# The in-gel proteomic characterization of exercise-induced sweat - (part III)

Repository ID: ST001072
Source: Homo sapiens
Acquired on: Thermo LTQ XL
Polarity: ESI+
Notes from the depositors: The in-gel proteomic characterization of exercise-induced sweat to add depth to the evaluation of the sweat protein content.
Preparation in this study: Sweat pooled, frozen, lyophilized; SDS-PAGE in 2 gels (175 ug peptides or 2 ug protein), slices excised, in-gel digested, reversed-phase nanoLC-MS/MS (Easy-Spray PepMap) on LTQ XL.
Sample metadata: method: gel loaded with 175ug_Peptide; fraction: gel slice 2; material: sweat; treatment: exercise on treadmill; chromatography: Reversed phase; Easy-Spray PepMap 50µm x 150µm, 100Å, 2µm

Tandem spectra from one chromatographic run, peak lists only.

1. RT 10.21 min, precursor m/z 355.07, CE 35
- dominant (20-100%): 267.11
- intermediate (5-20%): 285.07 336.84
- minor (0-5%): 218.78 261.74 284.37 295.11 312.05 313.92 316.92 337.94 339.16 354.83

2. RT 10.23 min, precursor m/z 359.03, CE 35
- dominant (20-100%): 340.87
- intermediate (5-20%): 264.87 268.66 315.11 358.69
- minor (0-5%): 192.85 229.08 231.17 265.88 269.97 273.21 287.14 305.83 309.25 315.94 319.17 322.54 324.35 326.87 329.10 330.87 338.99 341.98 342.97

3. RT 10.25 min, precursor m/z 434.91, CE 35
- dominant (20-100%): 341.07 416.92
- intermediate (5-20%): 277.22 299.00 320.10 320.94 339.06 340.36 364.14 394.05 398.96 416.00 418.03
- minor (0-5%): 256.39 287.49 298.26 308.56 326.31 329.30 334.01 349.16 354.15 358.49 391.96 393.29 405.04 407.04 434.65

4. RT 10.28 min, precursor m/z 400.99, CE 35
- dominant (20-100%): 382.85 385.03 386.01
- intermediate (5-20%): 286.72 382.21 383.91
- minor (0-5%): 280.95 285.79 301.11 304.50 307.13 308.04 311.24 328.03 338.09 355.98 357.18 358.88 360.01 364.93 366.29 368.98 373.23 386.96 400.81

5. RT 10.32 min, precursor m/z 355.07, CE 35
- dominant (20-100%): 267.02 336.83
- intermediate (5-20%): 284.89
- minor (0-5%): 218.98 244.09 260.81 268.95 269.92 274.99 335.01 337.77 339.01 354.80

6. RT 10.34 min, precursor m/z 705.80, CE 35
- dominant (20-100%): 568.96 569.77 590.86 591.91 620.03 686.86 687.89 688.76
- intermediate (5-20%): 333.96 350.88 393.05 423.94 433.61 466.15 563.28 608.27 609.66 610.99 611.89 625.95 643.06 645.55 646.46 651.50 656.41 661.69 662.30 669.23

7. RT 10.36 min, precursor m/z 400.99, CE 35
- dominant (20-100%): 382.92 384.93 385.95
- intermediate (5-20%): 306.95 382.15 383.84
- minor (0-5%): 158.94 252.72 268.12 285.88 286.99 303.07 305.82 327.06 327.84 328.82 337.78 344.50 355.23 357.05 364.96 372.27 373.18 381.11 386.99

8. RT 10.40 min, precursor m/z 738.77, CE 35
- dominant (20-100%): 601.98 602.92 623.54 624.68 644.85 676.43 702.21 719.97 720.96 722.31 738.57
- intermediate (5-20%): 449.29 454.30 456.80 476.88 568.70 592.23 596.23 625.46 643.84 658.70 666.86 680.66 692.64 697.65 708.64 710.63 711.48

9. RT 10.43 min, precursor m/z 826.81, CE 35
- dominant (20-100%): 689.76 690.71 712.29 713.10 730.55 732.24 733.01 808.10 808.86
- intermediate (5-20%): 490.46 540.14 606.03 618.93 621.94 648.55 704.31 708.44 727.19 735.02 741.26 764.81 772.67 781.04 783.28 784.65 790.36 809.78 813.95

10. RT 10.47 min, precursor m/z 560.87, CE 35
- dominant (20-100%): 447.02 466.89 541.93 542.95
- intermediate (5-20%): 334.14 345.72 401.08 405.42 419.32 424.13 424.94 443.11 462.81 465.51 476.43 487.14 501.09 515.43 517.04 518.88 519.85 532.05 533.19 540.65 543.71 560.75
- minor (0-5%): 389.22 472.34

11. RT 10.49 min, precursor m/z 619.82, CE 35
- dominant (20-100%): 505.06 525.76 600.90 601.77 602.72
- intermediate (5-20%): 392.81 413.12 483.09 483.88 491.70 505.75 523.14 529.74 532.17 543.01 546.97 548.01 556.93 573.88 574.88 575.71 577.79 579.20 582.97
- minor (0-5%): 500.29 508.53 515.21 599.90

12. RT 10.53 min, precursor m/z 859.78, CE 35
- dominant (20-100%): 646.87 722.07 723.06 739.38 744.45 745.76 765.69 794.74 812.61 813.66 837.09 841.21 842.10
- intermediate (5-20%): 333.77 566.92 601.10 651.60 723.96 733.03 757.15 797.00 798.36 815.25 825.69 826.68 828.88 829.59 845.49

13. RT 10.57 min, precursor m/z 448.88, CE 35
- dominant (20-100%): 158.87 405.08 430.15 430.93
- intermediate (5-20%): 300.08 301.15 312.82 334.51 335.13 354.48 355.12 363.16 364.32 369.00 376.31 387.68 390.86 404.14 421.31 432.06
- minor (0-5%): 312.16 314.84 340.08 372.70 377.29 389.21 413.50 419.09

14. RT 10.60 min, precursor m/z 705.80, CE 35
- dominant (20-100%): 569.21 590.76 591.71 611.62 670.16 687.05 687.98 688.66
- intermediate (5-20%): 420.96 423.92 488.23 494.06 523.52 530.99 609.15 623.70 632.93 642.84 654.90 659.39 661.69 665.08 668.99 671.29 671.95 675.92 681.57 689.37

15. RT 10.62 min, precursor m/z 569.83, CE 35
- dominant (20-100%): 455.88 551.07 551.83 569.85
- intermediate (5-20%): 242.93 354.83 391.97 413.86 425.98 432.97 437.10 454.89 472.89 474.93 475.88 484.89 489.04 494.98 502.16 506.07 506.96 524.00 525.08 526.00 539.93 548.12 549.88 553.27

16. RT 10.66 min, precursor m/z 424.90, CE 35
- dominant (20-100%): 159.00 330.95 406.16 406.95
- intermediate (5-20%): 310.68 329.91 353.13 379.05 380.19 397.34 407.79
- minor (0-5%): 287.27 289.19 292.56 296.22 312.98 328.18 334.05 338.30 339.28 345.08 350.77 363.19 381.98 395.94 396.72 423.17 425.10

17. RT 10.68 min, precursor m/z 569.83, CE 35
- dominant (20-100%): 432.88 550.81 551.82
- intermediate (5-20%): 433.73 454.95 455.99 472.36 475.03 475.81 485.38 507.97 541.24 552.91 569.78
- minor (0-5%): 243.97 308.07 324.73 356.04 394.00 414.67 420.11 481.83 488.58 491.93 496.03 497.09 524.27 525.84

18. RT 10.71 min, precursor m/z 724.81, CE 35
- dominant (20-100%): 587.84 609.86 610.80 629.98 630.92 694.57 706.11 706.90 707.75 715.19
- intermediate (5-20%): 442.12 483.61 522.05 580.58 581.53 582.66 583.88 606.19 620.51 625.63 628.96 645.34 661.81 662.49 681.17 685.26 688.21 695.60

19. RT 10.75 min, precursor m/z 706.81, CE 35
- dominant (20-100%): 570.01 591.86 592.81 687.93 688.98
- intermediate (5-20%): 452.00 455.05 519.23 525.11 533.06 549.53 570.72 571.45 574.67 577.02 605.28 609.15 612.96 613.82 619.07 633.92 641.60 644.47 656.79 660.04 662.31 663.16 677.54

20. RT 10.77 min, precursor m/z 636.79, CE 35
- dominant (20-100%): 521.87 522.90 542.25 543.01 617.69 618.32 619.04 619.79 636.96
- intermediate (5-20%): 474.90 481.58 499.75 500.96 516.25 530.04 537.76 540.82 548.56 549.70 551.15 556.93 559.95 577.91 591.58 592.29 593.45 601.25
- minor (0-5%): 504.90

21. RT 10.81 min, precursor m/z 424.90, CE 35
- dominant (20-100%): 158.86 330.96 406.05 406.93
- intermediate (5-20%): 263.07 311.07 330.19 341.02 349.95 351.90 379.02 381.18 382.82 404.10 405.20 408.04 424.91
- minor (0-5%): 288.54 310.11 328.70 342.74 366.09 369.11 377.94 382.03 383.98 395.48 396.30

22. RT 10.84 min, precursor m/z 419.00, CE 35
- dominant (20-100%): 400.33 401.03 403.05
- intermediate (5-20%): 305.03 324.88 330.15 418.68
- minor (0-5%): 278.13 289.04 308.07 316.13 320.94 322.95 323.98 330.96 332.99 342.17 351.03 355.22 357.07 368.75 373.81 375.15 376.02 378.24 390.17 391.03 401.77

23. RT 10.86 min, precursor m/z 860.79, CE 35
- dominant (20-100%): 724.04 724.97 745.70 746.89 766.79 824.51 842.06 842.80
- intermediate (5-20%): 305.85 350.03 416.92 443.20 576.98 578.86 630.18 632.21 696.53 728.26 729.72 765.82 769.40 783.03 788.95 812.44 814.34 817.71 819.57 843.61

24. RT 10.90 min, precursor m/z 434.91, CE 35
- dominant (20-100%): 320.97 340.87 391.09 416.08 416.92
- intermediate (5-20%): 290.88 299.10 320.32 363.03 370.84 390.17 406.37 415.24 417.99 435.01
- minor (0-5%): 246.07 297.41 340.05 346.10 348.35 358.66 360.83 372.95 374.02 393.19 394.18 408.31 414.05

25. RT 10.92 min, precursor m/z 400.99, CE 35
- dominant (20-100%): 382.84 384.92 386.01
- intermediate (5-20%): 286.82 307.07 356.85 382.17 383.94
- minor (0-5%): 208.70 220.21 230.84 264.95 271.09 285.12 289.30 301.07 302.04 305.06 316.05 319.15 339.07 341.12 372.16 373.07 374.13 381.17 387.10 401.01

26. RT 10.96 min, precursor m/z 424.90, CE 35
- dominant (20-100%): 158.90 331.00 405.98 406.93 407.93
- intermediate (5-20%): 217.18 288.01 310.29 311.09 335.09 345.24 364.68 379.70 381.04 395.68 397.00 404.29 424.67
- minor (0-5%): 273.06 311.83 320.43 346.93 352.58 366.23 368.95 369.96 383.93 388.26

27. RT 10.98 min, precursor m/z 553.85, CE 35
- dominant (20-100%): 439.93 459.95 534.94 535.82 536.80
- intermediate (5-20%): 159.03 346.26 355.16 417.06 418.06 423.29 434.40 438.84 455.22 457.11 457.85 458.72 468.42 491.01 493.01 507.76 508.84 509.63 517.35 523.20 529.07 532.69 553.81

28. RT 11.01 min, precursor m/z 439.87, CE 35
- dominant (20-100%): 421.21 421.92
- intermediate (5-20%): 159.09 325.84 345.01 345.90 396.12 420.43 423.08 439.86
- minor (0-5%): 263.04 302.99 304.11 309.91 325.13 359.48 366.17 377.26 383.17 391.67 395.16 397.91 398.84 403.96 410.87 411.83 419.66 425.82

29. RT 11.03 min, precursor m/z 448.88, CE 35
- dominant (20-100%): 355.03 404.91 430.21 430.91 448.50
- intermediate (5-20%): 158.97 183.17 251.21 280.24 312.85 318.01 319.17 332.05 334.99 336.86 352.31 353.03 359.81 367.00 376.95 386.23 403.89 407.87 419.51 420.40 421.14 429.11 431.83

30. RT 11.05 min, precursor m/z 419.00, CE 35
- dominant (20-100%): 401.08 403.07
- intermediate (5-20%): 304.96 324.72 330.15 400.19 402.31
- minor (0-5%): 232.80 239.99 282.72 310.91 320.49 327.22 329.32 331.22 332.97 342.62 343.57 347.13 348.27 355.21 374.19 375.15 375.85 377.96 386.75 398.99

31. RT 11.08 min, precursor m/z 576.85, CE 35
- dominant (20-100%): 439.89 440.83 462.99 483.02 535.70 557.96 558.90 559.77
- intermediate (5-20%): 311.01 434.09 449.30 462.20 484.71 488.30 490.67 496.53 504.05 505.12 511.36 512.75 515.67 517.41 530.98 532.19 533.29 540.90 547.88 548.79

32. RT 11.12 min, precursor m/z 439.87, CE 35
- dominant (20-100%): 420.98 421.85
- intermediate (5-20%): 158.89 422.85 439.81
- minor (0-5%): 303.09 304.08 306.95 320.46 325.08 325.95 329.17 333.40 340.83 344.97 345.89 346.97 363.70 376.85 382.14 394.70 395.77 398.56 409.09 411.22 412.16 418.76 419.85

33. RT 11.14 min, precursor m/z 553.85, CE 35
- dominant (20-100%): 440.03 534.95 535.96
- intermediate (5-20%): 158.93 231.10 417.35 418.13 420.24 425.27 438.99 457.47 458.88 459.79 467.52 469.91 489.15 491.09 492.24 509.14 510.97 518.47 525.12 526.07 536.92
- minor (0-5%): 470.89 494.94 512.71 526.92

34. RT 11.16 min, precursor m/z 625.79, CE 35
- dominant (20-100%): 489.74 510.79 511.93 530.99 532.04 580.91 606.88 607.76 608.67
- intermediate (5-20%): 485.04 488.82 528.34 529.86 536.92 546.10 547.08 549.32 552.35 562.55 564.77 566.09 579.98 581.79 582.58 590.02 593.71 604.41 625.64

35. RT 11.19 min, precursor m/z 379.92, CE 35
- dominant (20-100%): 285.84 336.08 361.23 362.04
- intermediate (5-20%): 185.91 244.05 284.89 292.70 294.04 295.01 298.38 299.78 308.56 309.23 316.60 318.22 332.94 334.09 335.14 336.99 349.76 350.99 352.19 352.96 359.17 363.08 366.85 379.85

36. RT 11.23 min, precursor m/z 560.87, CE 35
- dominant (20-100%): 466.93 541.73 542.75
- intermediate (5-20%): 360.79 398.03 423.92 424.92 445.99 446.88 460.06 465.86 474.37 501.34 516.89 525.17 532.18 543.81 560.95
- minor (0-5%): 390.93 415.00 432.18 440.17 441.14 464.18 488.93 505.35 511.04 518.52

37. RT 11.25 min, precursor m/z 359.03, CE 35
- dominant (20-100%): 340.91
- intermediate (5-20%): 265.01 268.88 269.97 315.16 326.93 358.88
- minor (0-5%): 171.99 221.06 247.01 248.86 250.08 258.24 263.07 267.59 271.24 278.55 287.98 289.01 295.22 313.18 316.05 316.80 318.07 327.78 329.94 331.10 341.93

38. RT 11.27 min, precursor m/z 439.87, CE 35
- dominant (20-100%): 158.92 347.03 421.83 422.87 423.91
- intermediate (5-20%): 304.76 325.73 326.92 346.00 381.42 396.43 397.17 399.85 412.47 420.47 439.71
- minor (0-5%): 293.51 294.21 302.27 321.01 337.21 340.16 344.99 364.85 368.41 394.74 409.97 413.60

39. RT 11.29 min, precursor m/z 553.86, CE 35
- dominant (20-100%): 534.87 535.84
- intermediate (5-20%): 158.93 418.07 439.10 439.98 459.10 459.82 469.19 490.96 506.88 507.79 509.22 510.09 525.72 526.75 536.85
- minor (0-5%): 279.97 327.48 416.70 424.40 453.08 454.70 463.17 478.61 482.09 494.11 517.26

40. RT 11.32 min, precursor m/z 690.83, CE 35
- dominant (20-100%): 576.21 576.94 595.66 596.86 672.23 672.96
- intermediate (5-20%): 355.64 419.14 508.24 513.77 554.45 555.05 558.52 564.84 571.91 575.19 590.25 591.12 593.24 600.80 605.57 606.27 628.42 644.25 653.97 658.77 673.81 690.49

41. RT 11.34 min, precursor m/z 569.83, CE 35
- dominant (20-100%): 433.94 454.72 475.86 550.98 551.84
- intermediate (5-20%): 411.60 431.06 433.04 446.24 455.81 464.06 472.85 474.81 476.88 489.77 494.12 506.21 522.94 525.15 525.80 532.63 533.93 542.15 552.61 569.56
- minor (0-5%): 435.81 468.45 487.94

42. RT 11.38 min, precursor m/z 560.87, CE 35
- dominant (20-100%): 425.04 466.81 541.75 542.85
- intermediate (5-20%): 158.94 423.98 431.23 446.90 449.16 465.79 479.90 497.93 515.53 516.34 517.22 560.69
- minor (0-5%): 419.24 457.15 488.42 496.98 500.58 518.19 524.04 525.06 532.19 533.03 537.49 544.04

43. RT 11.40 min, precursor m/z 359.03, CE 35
- dominant (20-100%): 340.87
- intermediate (5-20%): 265.10 269.98 271.11 314.97 327.07 342.07 358.89
- minor (0-5%): 177.01 222.88 247.12 248.89 263.26 267.94 269.04 272.88 275.11 276.38 279.01 283.00 290.15 317.31 317.93 322.96 330.23 331.04 338.90 342.76

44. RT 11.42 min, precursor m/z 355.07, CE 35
- dominant (20-100%): 267.11
- intermediate (5-20%): 285.02 336.91
- minor (0-5%): 244.14 255.17 260.85 269.02 284.41 311.02 313.64 335.22 336.26 338.03 339.12 354.70

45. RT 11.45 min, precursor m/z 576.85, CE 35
- dominant (20-100%): 311.02 440.22 441.07 463.03 482.62 557.85 558.87 559.85
- intermediate (5-20%): 173.10 424.99 462.03 478.64 481.20 489.70 492.16 504.54 514.10 517.15 518.33 521.67 529.92 531.08 532.38 533.10 535.27 562.16 567.15 576.79

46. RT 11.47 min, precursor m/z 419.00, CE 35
- dominant (20-100%): 324.82 400.89 402.97
- intermediate (5-20%): 304.99 329.04 401.85
- minor (0-5%): 283.01 304.39 325.90 328.24 329.97 333.86 338.31 342.85 346.97 356.10 359.89 365.19 373.12 374.58 375.23 376.11 377.92 389.93 390.74 391.55 398.78 403.83

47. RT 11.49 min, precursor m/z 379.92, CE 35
- dominant (20-100%): 243.83 284.86 285.95 361.13 361.94 362.93 379.65
- intermediate (5-20%): 200.80 209.02 225.01 240.17 251.94 265.94 278.96 280.59 294.94 309.11 319.05 335.86 341.03 349.11 351.02 360.35
- minor (0-5%): 184.01 198.99 227.12 251.05 259.93

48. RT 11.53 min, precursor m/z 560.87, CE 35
- dominant (20-100%): 424.99 446.91 466.97 542.11 542.96 543.78
- intermediate (5-20%): 159.11 403.91 423.98 426.04 430.90 446.06 448.98 464.92 466.02 474.42 488.60 498.16 502.96 514.63 516.47 519.89 524.49 525.16 531.52 535.23 539.75 560.72

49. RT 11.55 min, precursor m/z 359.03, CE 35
- dominant (20-100%): 340.91
- intermediate (5-20%): 264.77 327.05 341.73 359.00
- minor (0-5%): 164.63 222.95 248.87 262.95 265.94 266.86 267.96 269.06 271.10 273.91 287.03 298.90 300.81 312.83 314.50 315.18 317.68 330.49 331.20 338.82 342.89 344.25 345.52

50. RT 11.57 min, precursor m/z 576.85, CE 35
- dominant (20-100%): 440.83 482.90 558.11 558.94
- intermediate (5-20%): 311.01 395.77 438.37 439.06 461.97 462.90 480.89 482.14 488.89 492.07 500.86 504.82 512.98 517.23 529.54 531.04 540.83 549.44 559.67 576.72
- minor (0-5%): 420.19 431.95 478.48 532.13

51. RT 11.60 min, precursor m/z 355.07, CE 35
- dominant (20-100%): 267.04 336.88
- intermediate (5-20%): 285.02
- minor (0-5%): 159.09 195.98 219.03 260.77 268.99 279.03 282.95 311.05 337.93 339.14 355.03
